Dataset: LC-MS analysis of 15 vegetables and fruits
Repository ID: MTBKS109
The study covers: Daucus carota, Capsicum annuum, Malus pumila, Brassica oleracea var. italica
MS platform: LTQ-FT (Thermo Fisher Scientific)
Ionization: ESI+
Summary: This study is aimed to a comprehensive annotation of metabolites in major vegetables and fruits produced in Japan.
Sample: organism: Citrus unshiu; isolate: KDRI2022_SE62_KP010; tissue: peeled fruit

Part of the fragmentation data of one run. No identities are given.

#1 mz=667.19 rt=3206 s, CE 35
649.27:1
648.57:1
419.13:1
361.09:100
346.15:1

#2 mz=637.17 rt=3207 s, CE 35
593.04:5
389.16:100
374.16:2

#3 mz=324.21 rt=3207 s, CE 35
306.07:3
268.17:100
212.13:3

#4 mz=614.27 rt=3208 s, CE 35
596.41:100
595.43:26
577.91:40
570.55:48
544.76:44
539.61:45
523.87:47
409.19:24
344.33:43
288.58:23

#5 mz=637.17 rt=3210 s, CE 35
593.11:6
389.21:100
374.32:2
359.08:1

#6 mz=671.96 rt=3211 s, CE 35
662.34:22
654.51:27
653.26:100
651.01:24
628.44:20
627.29:39
567.50:35
556.16:37
428.17:20
303.30:17

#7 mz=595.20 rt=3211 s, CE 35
577.43:32
576.56:30
559.14:58
541.00:16
449.06:52
433.05:100
431.14:20
415.04:69
397.14:13
287.12:47

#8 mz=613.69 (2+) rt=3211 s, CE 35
605.08:26
596.48:78
588.83:57
578.55:50
568.65:35
467.22:83
452.01:52
429.55:23
409.13:100
358.49:24

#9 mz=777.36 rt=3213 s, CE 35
760.40:100
759.30:47
749.36:3
742.41:9
733.45:1
732.24:3
715.48:1
614.45:2
606.44:2
549.12:2

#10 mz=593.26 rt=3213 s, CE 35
575.35:83
574.56:19
557.14:23
549.37:31
548.20:25
430.48:17
417.86:18
369.06:35
207.07:100
175.06:30

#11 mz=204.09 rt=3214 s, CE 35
195.23:100
185.98:25
175.56:12
167.87:51
156.01:12
144.03:18
137.91:18
125.88:22
113.89:43
95.95:12

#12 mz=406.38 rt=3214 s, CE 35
389.39:100
335.42:33
318.42:28

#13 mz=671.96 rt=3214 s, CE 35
655.06:32
653.69:62
652.95:100
636.23:68
632.53:27
631.92:30
627.35:31
590.44:31
568.22:31
556.46:32

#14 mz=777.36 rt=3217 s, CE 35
760.32:100
759.33:41
749.35:4
742.28:8
732.24:3
716.32:1
684.45:2
606.30:2
567.24:2
443.25:1

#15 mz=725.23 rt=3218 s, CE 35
707.24:4
689.23:2
663.24:3
581.20:3
419.21:100
404.16:6
389.23:6
371.09:2

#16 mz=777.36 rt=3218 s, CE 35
761.36:44
760.32:100
759.32:34
749.22:3
743.41:5
742.31:7
733.28:2
732.26:2
606.32:3
567.24:1

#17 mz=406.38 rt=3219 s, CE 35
389.41:100
388.45:5
335.35:35
318.38:36

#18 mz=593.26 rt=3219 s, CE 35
575.41:32
574.79:85
557.00:66
549.46:50
412.98:33
369.16:65
368.51:43
317.18:22
225.15:27
207.12:100

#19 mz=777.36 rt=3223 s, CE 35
760.33:100
759.43:43
758.77:2
749.39:4
742.51:9
741.88:4
732.29:3
715.39:2
714.33:2
606.30:2

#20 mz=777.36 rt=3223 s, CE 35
761.31:42
760.37:100
759.49:53
750.32:2
749.38:3
743.46:3
742.40:6
733.32:2
732.30:3
606.31:3

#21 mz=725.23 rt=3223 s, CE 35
707.37:4
706.60:1
689.19:2
663.22:3
581.41:1
419.19:100
404.17:6
403.40:2
389.18:8
371.17:1

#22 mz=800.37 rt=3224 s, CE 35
783.40:93
782.40:91
781.45:55
772.41:93
771.43:56
756.37:66
755.47:100
754.80:44
670.33:84
525.27:39

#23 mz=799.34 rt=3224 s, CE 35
782.34:19
781.36:60
772.54:12
771.41:66
756.44:22
755.40:100
754.58:23
753.49:3
737.41:5
727.46:8

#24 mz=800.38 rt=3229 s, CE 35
783.36:90
782.44:92
781.53:20
772.41:77
771.49:22
756.52:28
755.41:52
672.30:19
670.22:100
525.27:40

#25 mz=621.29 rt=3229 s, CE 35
603.01:62
585.28:2
368.99:41
351.17:4
253.26:5
235.24:7
234.62:3
225.13:2
207.06:100
175.09:5

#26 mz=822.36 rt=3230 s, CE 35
806.41:8
805.48:25
804.55:12
795.45:28
794.44:100
789.50:20
788.44:66
778.47:6
760.46:8
711.40:9

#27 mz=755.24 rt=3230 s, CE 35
737.32:1
449.21:100
434.22:2
419.16:1
403.25:1

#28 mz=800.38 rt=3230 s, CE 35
784.34:25
783.34:100
782.42:63
773.40:23
772.39:45
756.40:26
755.24:15
671.25:33
670.32:68
525.33:26

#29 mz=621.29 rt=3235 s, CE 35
602.98:75
397.18:1
369.12:35
368.50:9
351.17:3
253.20:6
235.12:9
225.09:6
207.04:100
175.04:4

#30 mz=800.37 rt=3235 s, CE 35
783.36:85
782.38:88
772.36:73
756.47:17
755.41:18
672.35:19
670.24:100
653.35:16
556.34:15
525.30:36

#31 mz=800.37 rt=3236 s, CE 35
784.47:32
783.42:100
782.43:67
773.43:22
772.39:41
756.41:23
672.31:21
671.26:30
670.28:95
525.26:33

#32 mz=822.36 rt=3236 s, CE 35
806.47:5
805.43:30
804.41:10
795.52:28
794.45:100
789.48:18
788.46:58
778.48:5
760.42:6
711.37:8

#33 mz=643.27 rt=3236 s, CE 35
628.29:100
625.27:87
599.47:59
581.13:21
454.99:24
419.42:39
393.46:31
391.10:25
369.06:37
309.20:26

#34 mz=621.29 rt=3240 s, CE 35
603.12:47
602.41:6
585.28:3
369.11:37
368.40:8
351.07:8
253.13:4
235.14:9
225.08:4
207.00:100

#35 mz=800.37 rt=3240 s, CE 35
784.53:31
783.45:100
782.58:81
773.41:24
772.43:40
672.44:20
671.27:34
670.31:92
556.18:18
525.26:35

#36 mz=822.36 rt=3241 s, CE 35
806.49:7
805.46:33
804.41:10
795.56:24
794.49:100
789.46:18
788.46:63
778.48:9
760.51:6
711.47:8

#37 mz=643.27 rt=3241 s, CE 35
628.46:35
625.40:100
624.50:41
619.99:34
599.56:33
598.77:42
581.21:46
539.15:34
511.11:45
437.11:39

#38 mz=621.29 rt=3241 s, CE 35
604.07:100
586.74:8
571.17:9
370.11:23
369.14:22
254.05:9
236.14:7
235.04:11
208.01:41
206.94:71

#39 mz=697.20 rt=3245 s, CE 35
678.90:2
391.18:100
390.34:11
389.19:5

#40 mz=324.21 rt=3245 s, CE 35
306.17:3
288.10:1
268.16:100
212.10:4

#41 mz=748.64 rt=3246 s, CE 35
705.42:53
704.61:47
646.06:80
641.81:56
606.88:69
605.21:74
581.40:48
516.90:72
495.93:43
391.39:100

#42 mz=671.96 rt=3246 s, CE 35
654.29:77
653.19:100
636.23:35
628.54:50
625.79:39
618.47:35
526.39:38
494.47:29
490.82:34
428.05:41

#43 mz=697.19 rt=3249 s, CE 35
449.39:2
391.15:100
390.15:20
389.22:15
361.14:1

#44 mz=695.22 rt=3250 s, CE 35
389.19:100
374.17:1
356.23:2

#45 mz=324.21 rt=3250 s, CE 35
306.16:2
268.13:100
212.02:3

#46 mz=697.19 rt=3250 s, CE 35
449.27:4
392.24:38
391.16:100
390.33:12
389.20:6

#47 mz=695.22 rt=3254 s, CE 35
389.18:100
374.30:1
356.17:2

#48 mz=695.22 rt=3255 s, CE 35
449.21:4
391.16:100
390.34:43
389.20:24

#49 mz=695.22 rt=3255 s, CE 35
390.19:22
389.18:100
374.07:1
356.16:2

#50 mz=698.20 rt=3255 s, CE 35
611.19:1
450.31:2
449.19:6
392.19:40
391.22:100
390.41:13
389.14:8

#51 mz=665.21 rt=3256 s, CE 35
647.27:1
359.18:100
344.15:1

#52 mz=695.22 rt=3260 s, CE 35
389.19:100
356.21:2

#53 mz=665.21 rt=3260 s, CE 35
359.17:100
344.15:1

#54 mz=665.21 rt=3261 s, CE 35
649.10:9
623.17:19
581.15:30
419.18:100
404.24:2
361.14:5
360.19:17
359.22:11

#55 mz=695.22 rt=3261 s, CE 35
390.20:27
389.19:100
356.22:2

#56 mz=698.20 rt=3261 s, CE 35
450.34:3
449.33:5
392.23:43
391.08:100
389.24:8

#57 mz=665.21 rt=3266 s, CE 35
649.30:12
623.20:32
581.13:38
419.26:100
404.29:2
361.24:4
360.21:10
359.17:8

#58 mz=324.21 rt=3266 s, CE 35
306.12:3
268.13:100
212.07:3

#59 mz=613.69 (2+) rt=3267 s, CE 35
596.32:100
595.50:58
577.48:11
569.44:15
568.16:10
564.85:11
553.45:13
552.25:11
543.53:19
481.56:16

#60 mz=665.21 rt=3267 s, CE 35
605.05:1
475.37:1
359.14:100
343.18:1

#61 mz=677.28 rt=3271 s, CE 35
659.43:43
658.41:100
653.16:17
640.60:19
637.02:17
633.30:38
632.30:37
614.28:20
428.25:24
410.29:32

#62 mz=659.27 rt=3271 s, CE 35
641.22:42
599.28:100
581.23:33
555.42:43
437.09:71
419.13:54
411.17:70
393.32:94
391.07:40
375.37:38

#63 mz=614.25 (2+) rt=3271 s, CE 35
596.24:46
595.43:100
591.01:19
587.23:21
578.26:52
570.30:27
567.82:45
566.27:32
565.61:22
452.14:35

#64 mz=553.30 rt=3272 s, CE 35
536.09:19
535.28:100
534.64:23
517.28:37
509.29:22
506.83:20
395.21:16
391.11:24
305.04:22
287.27:48

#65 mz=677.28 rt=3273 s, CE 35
659.30:69
658.29:75
641.23:18
429.48:13
428.37:65
411.13:34
410.20:100
370.16:16
335.31:16
271.20:14

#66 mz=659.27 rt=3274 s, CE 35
641.44:44
612.88:58
599.26:100
555.24:48
519.29:33
437.21:51
419.18:27
411.28:38
409.38:29
393.26:61

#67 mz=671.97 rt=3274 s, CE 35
663.07:70
654.17:81
653.09:95
636.16:100
618.14:87
517.21:63
509.47:79
491.28:94
445.27:89
427.61:81

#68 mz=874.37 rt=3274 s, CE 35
856.16:51
760.65:20
659.19:100
658.46:23
623.59:24
622.79:19
599.24:78
579.42:17
526.53:38
391.33:29

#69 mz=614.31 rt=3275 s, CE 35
604.68:25
597.30:16
596.36:100
567.94:13
552.28:21
501.95:13
497.60:15
475.62:15
443.18:12
435.24:13

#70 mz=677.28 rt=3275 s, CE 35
659.32:86
658.30:100
604.54:13
557.18:11
428.25:61
411.30:46
410.26:70
370.29:21
334.09:14
271.15:22

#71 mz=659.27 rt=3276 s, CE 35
641.05:38
613.18:57
599.20:100
581.33:44
563.05:27
555.36:63
437.26:83
411.27:53
401.25:36
393.24:94

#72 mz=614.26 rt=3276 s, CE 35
596.50:82
595.74:100
578.21:32
569.48:19
485.43:26
470.40:26
467.74:23
454.30:17
448.42:23
368.47:17

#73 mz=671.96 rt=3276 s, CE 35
654.14:78
653.30:90
639.05:100
635.92:83
628.29:58
627.55:76
600.58:61
581.21:70
551.34:62
510.56:63

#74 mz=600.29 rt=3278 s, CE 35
582.44:7
471.21:100
456.40:1
453.26:2
410.51:1
396.28:2
368.28:11
308.25:2
293.11:5
275.21:15

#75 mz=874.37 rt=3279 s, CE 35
740.34:9
659.12:100
617.41:19
613.43:17
598.99:51
576.94:16
550.01:10
509.38:11
343.12:9
322.99:9

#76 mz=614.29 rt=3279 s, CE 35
604.78:22
596.82:60
595.86:100
569.13:40
568.14:30
532.82:33
439.13:28
435.17:68
316.21:22
294.10:17

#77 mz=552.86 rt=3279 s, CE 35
536.36:36
535.27:100
509.38:86
492.26:26
468.40:24
401.89:25
391.28:36
383.29:25
372.26:30
287.06:36

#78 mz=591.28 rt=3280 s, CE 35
573.31:100
572.48:32
547.19:15
532.81:16
369.25:32
339.16:92
321.05:39
207.08:91
194.91:13
177.04:95

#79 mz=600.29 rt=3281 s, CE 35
582.28:6
556.16:1
525.32:2
471.30:100
453.52:4
368.14:12
308.19:3
293.26:5
275.22:10
179.04:1

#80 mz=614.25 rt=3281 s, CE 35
604.93:30
596.73:55
596.04:100
591.14:37
571.16:25
569.99:28
483.81:69
480.25:24
452.15:47
435.03:45

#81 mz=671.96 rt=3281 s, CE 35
653.47:100
630.13:17
627.36:27
569.39:21
491.41:22
473.17:62
444.29:22
431.40:37
398.24:19
365.39:17

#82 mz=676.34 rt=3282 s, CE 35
658.32:98
640.32:22
635.28:14
632.23:13
483.49:10
428.19:100
410.25:95
392.27:24
370.13:52
271.32:21

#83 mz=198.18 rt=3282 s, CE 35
180.02:63
120.97:51
110.91:36
107.03:46
96.91:100
94.90:47
92.85:54
82.92:95
80.95:55
68.91:39

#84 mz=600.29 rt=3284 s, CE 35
582.90:2
582.28:8
556.44:1
471.20:100
368.29:10
308.20:4
293.22:4
275.16:7
257.21:1
179.14:1

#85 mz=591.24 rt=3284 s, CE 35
582.01:7
573.04:36
547.63:9
369.13:91
368.28:7
351.28:7
339.01:12
235.06:9
206.98:100
177.02:31

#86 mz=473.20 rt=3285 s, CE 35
455.33:41
454.53:100
450.95:42
441.28:44
437.38:41
429.22:54
427.44:51
398.82:39
311.19:56
200.07:40

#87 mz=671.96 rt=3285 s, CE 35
653.22:100
627.42:41
611.51:50
510.70:55
509.44:57
477.62:46
475.56:52
435.05:60
406.32:55
243.23:46

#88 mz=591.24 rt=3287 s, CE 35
573.34:14
572.72:14
505.41:8
411.06:11
369.02:72
351.15:11
339.12:17
207.08:100
176.99:24
174.98:7

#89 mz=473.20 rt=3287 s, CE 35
460.61:53
455.40:100
454.59:72
445.06:41
429.32:41
412.99:44
411.40:63
311.11:39
299.22:60
281.13:58

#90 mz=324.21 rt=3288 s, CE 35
306.14:2
268.18:100
211.99:3

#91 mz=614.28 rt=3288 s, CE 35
610.56:36
599.43:42
596.43:42
595.62:100
584.70:62
558.13:65
515.49:44
477.31:59
425.40:41
368.30:41

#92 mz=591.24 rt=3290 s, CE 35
573.31:15
555.35:8
541.53:6
429.12:6
369.08:96
351.14:8
223.09:6
206.99:100
177.17:5
174.97:9

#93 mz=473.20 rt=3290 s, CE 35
455.28:100
438.59:23
432.43:20
427.15:34
385.20:38
369.38:25
311.29:27
310.36:36
252.96:38
240.50:28

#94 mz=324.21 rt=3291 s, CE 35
306.14:2
268.15:100
212.07:4

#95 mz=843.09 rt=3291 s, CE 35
811.40:100
810.31:40
725.63:43
630.85:47
595.82:50
566.38:43
542.40:36
493.08:61
333.09:36
324.48:46

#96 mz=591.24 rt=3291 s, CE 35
574.23:39
556.23:18
506.16:12
370.07:31
369.20:49
309.52:12
237.31:10
208.07:58
206.96:100
175.12:15

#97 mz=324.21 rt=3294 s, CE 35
306.19:2
268.15:100
212.03:3

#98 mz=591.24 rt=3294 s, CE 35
575.17:15
574.30:41
568.40:10
500.35:10
465.32:10
394.06:9
370.20:71
369.08:39
208.07:41
206.98:100

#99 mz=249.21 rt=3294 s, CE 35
230.97:33
207.15:6
203.01:19
193.04:6
189.04:9
174.95:10
173.02:100
116.90:15
114.82:34
100.88:7

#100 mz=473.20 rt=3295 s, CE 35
467.44:10
465.28:15
456.55:10
455.71:11
410.21:9
327.35:10
302.22:8
295.08:100
267.17:21
180.00:10
